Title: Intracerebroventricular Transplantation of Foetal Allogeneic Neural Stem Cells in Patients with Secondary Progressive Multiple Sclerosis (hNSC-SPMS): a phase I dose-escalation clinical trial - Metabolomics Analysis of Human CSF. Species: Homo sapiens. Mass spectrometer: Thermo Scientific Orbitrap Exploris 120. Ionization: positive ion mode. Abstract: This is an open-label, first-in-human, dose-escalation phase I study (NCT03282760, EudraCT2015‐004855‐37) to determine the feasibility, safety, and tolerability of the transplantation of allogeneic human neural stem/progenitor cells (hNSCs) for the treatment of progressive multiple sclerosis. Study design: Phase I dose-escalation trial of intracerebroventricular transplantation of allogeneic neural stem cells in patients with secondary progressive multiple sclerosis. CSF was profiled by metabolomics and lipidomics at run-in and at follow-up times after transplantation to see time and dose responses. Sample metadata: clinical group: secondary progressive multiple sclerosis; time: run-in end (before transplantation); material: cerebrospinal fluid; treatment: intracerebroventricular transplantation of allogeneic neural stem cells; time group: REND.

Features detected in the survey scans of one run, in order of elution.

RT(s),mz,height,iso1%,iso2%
43,445.1202,5.3e5,-,-
43,477.1464,2.7e5,-,-
43,361.2222,2.5e5,-,-
43,269.2111,1.6e5,-,-
43,253.2162,1.3e5,-,-
43,297.2424,1.3e5,-,-
43,224.0632,1.0e5,-,-
43,233.9821,9.6e4,-,-
43,373.0248,7.5e4,-,-
43,156.0421,6.2e4,-,-
43,319.9731,4.4e4,-,-
43,501.0301,4.2e4,-,-
43,296.9256,4.2e4,-,-
43,616.9478,4.0e4,-,-
43,268.0086,4.0e4,-,-
44,256.8207,4.8e5,-,-
44,519.1391,2.6e5,40,-
44,170.1175,2.5e5,-,-
44,314.7793,1.8e5,-,-
44,405.2385,1.4e5,-,-
44,240.1805,8.0e4,-,-
44,441.1886,7.7e4,-,-
44,322.9640,5.8e4,-,-
44,376.7321,5.7e4,-,-
44,552.8017,5.0e4,-,-
44,272.7947,4.9e4,-,-
44,434.6907,4.6e4,-,-
44,374.7350,1.4e5,-,-
44,372.7380,1.3e5,-,-
44,430.6967,8.2e4,-,-
44,432.6937,7.7e4,-,-
44,498.8368,4.9e4,-,-
44,488.6554,4.1e4,-,-
44,316.7764,1.1e5,-,-
44,265.9980,5.1e4,-,-
44,170.9698,4.9e4,-,-
44,575.1054,4.3e4,-,-
45,582.2074,5.4e4,51,-
45,239.1489,2.5e5,13,-
45,205.0971,1.3e5,-,-
45,188.0705,1.1e5,-,-
45,185.1284,9.7e4,-,-
46,147.0029,1.6e5,-,-
46,204.9614,8.9e4,-,-
46,262.9201,5.7e4,-,-
47,236.9982,8.2e5,7,-
47,177.1022,3.9e5,9,-
47,258.9801,3.0e5,6,-
47,316.9388,1.4e5,-,-
47,478.1462,8.6e4,-,-
47,203.9747,5.4e4,-,-
47,318.9359,4.3e4,-,-
47,252.9721,4.0e4,-,-
48,99.0136,4.9e4,-,-
48,172.9563,3.9e5,-,-
48,174.9534,1.2e5,-,-
48,174.9567,1.0e5,-,-
48,175.9546,6.3e4,-,-
48,131.9299,7.2e4,-,-
49,149.9404,6.0e4,-,-
49,105.5201,5.4e4,-,-
49,106.5203,4.0e4,-,-
49,94.0452,2.2e5,-,-
49,83.5359,9.5e4,-,-
49,143.0396,5.8e4,-,-
49,73.5318,1.4e5,-,-
49,134.0393,4.8e4,-,-
49,167.0128,3.9e4,-,-
50,82.5372,7.0e5,-,-
50,90.0084,6.2e4,-,-
50,168.9824,5.7e4,-,-
50,110.5219,5.1e4,-,-
50,177.0083,6.1e4,-,-
50,266.8835,5.8e4,-,-
50,158.9977,5.7e4,-,-
50,182.0291,5.6e4,-,-
50,127.9795,5.5e4,-,-
50,186.0086,6.7e4,-,-
51,162.9926,6.9e4,-,-
51,173.9803,7.8e4,-,-
51,177.0393,6.9e4,-,-
51,170.9817,1.3e5,-,-
51,214.0035,9.2e4,-,-
52,142.9665,1.3e5,-,-
52,149.9560,9.8e4,-,-
52,190.9875,2.2e5,-,-
52,186.9927,1.0e5,-,-
52,140.9958,5.0e4,-,-
52,99.0138,1.2e5,-,-
52,275.8888,4.8e4,-,-
53,126.9717,1.6e5,-,-
53,303.8837,5.7e4,-,-
53,292.3758,4.3e4,-,-
53,128.9509,1.4e5,-,-
53,185.9834,1.2e5,-,-
53,137.9876,1.5e5,-,-
53,144.9569,6.3e4,-,-
53,186.9562,9.5e4,-,-
53,162.9674,4.1e4,-,-
53,249.9770,4.0e4,-,-
54,173.0420,7.8e5,4,-
54,135.0030,9.9e4,-,-
54,353.2663,8.8e4,-,-
54,211.0689,8.2e4,-,-
54,115.0504,7.4e4,-,-
54,189.0870,5.9e4,-,-
54,189.0082,4.2e4,-,-
54,140.9872,2.8e5,-,-
54,230.9825,2.3e5,-,-
54,217.0032,7.9e4,-,-
54,245.0268,5.3e4,-,-
54,202.9875,5.1e4,-,-
54,133.0319,2.6e5,-,-
54,224.1281,9.5e4,-,-
54,104.0531,7.9e4,-,-
54,146.0271,7.7e4,-,-
54,451.0073,4.6e4,-,-
54,101.0104,4.3e4,-,-
54,147.0288,7.6e5,-,-
54,230.9901,7.2e5,-,-
54,175.0237,7.1e5,6,-
54,148.0427,5.7e5,-,-
54,236.9982,5.0e5,7,-
54,233.9821,5.0e5,7,-
54,193.0342,4.9e5,-,-
54,440.9810,4.8e5,-,-
54,212.0078,4.7e5,-,-
54,262.1285,4.0e5,-,-
54,157.0131,3.8e5,-,-
54,139.0503,3.7e5,-,-
54,159.0277,3.4e5,-,-
54,429.0252,3.1e5,-,-
54,247.1288,2.7e5,-,-
54,139.0026,2.6e5,-,-
54,393.9830,2.5e5,-,-
54,290.9784,2.5e5,-,-
54,229.1546,2.4e5,-,-
54,145.5128,1.9e5,-,-
54,291.9761,1.8e5,-,-
54,291.9876,1.6e5,-,-
54,205.0287,1.5e5,-,-
54,389.1119,1.3e5,-,-
54,307.0240,1.1e5,-,-
54,154.5181,9.9e4,-,-
54,275.0086,9.9e4,-,-
54,137.5241,9.7e4,-,-
54,251.9927,9.6e4,-,-
54,157.0208,8.6e4,-,-
54,328.9833,8.3e4,-,-
54,423.0083,7.7e4,-,-
54,125.0711,7.6e4,-,-
54,261.0091,7.5e4,-,-
54,256.0302,7.1e4,-,-
54,285.9847,6.6e4,-,-
54,476.3219,6.6e4,-,-
54,459.9548,6.2e4,-,-
54,333.9821,5.9e4,-,-
54,334.9656,5.9e4,-,-
54,284.1340,5.4e4,-,-
54,176.0281,5.2e4,-,-
54,262.9978,5.1e4,-,-
54,107.0398,5.1e4,-,-
54,205.9871,4.8e4,-,-
54,272.0077,4.8e4,-,-
55,153.0407,7.6e5,12,-
55,223.0636,6.9e5,-,-
55,127.0391,4.4e5,-,-
55,113.0347,4.0e5,-,-
55,297.0825,3.3e5,-,-
55,219.9664,2.6e5,-,-
55,245.0768,2.2e5,-,-
55,152.0473,1.9e5,-,-
55,241.1547,1.8e5,-,-
55,129.0523,1.8e5,-,-
55,593.1580,1.5e5,-,-
55,313.0643,1.4e5,-,-
55,115.0391,1.1e5,-,-
55,240.9871,1.1e5,-,-
55,201.9558,9.9e4,-,-
55,90.0551,9.0e4,-,-
55,261.1444,8.3e4,-,-
55,269.1384,8.3e4,-,-
55,291.9512,8.1e4,-,-
55,99.0443,7.3e4,-,-
55,374.0974,6.1e4,-,-
55,174.0341,5.6e4,-,-
55,293.2435,5.2e4,-,-
55,365.1935,5.1e4,-,-
55,281.9224,4.8e4,-,-
55,293.2086,4.5e4,-,-
55,202.0291,4.3e4,-,-
55,172.0454,4.2e4,-,-
55,284.2665,4.2e4,-,-
55,231.9864,4.1e4,-,-
55,84.0445,5.2e5,-,-
55,74.0600,3.8e5,-,-
55,250.0380,3.7e5,-,-
55,136.0758,3.5e5,-,-
55,359.3157,2.8e5,-,-
55,87.0806,2.1e5,-,-
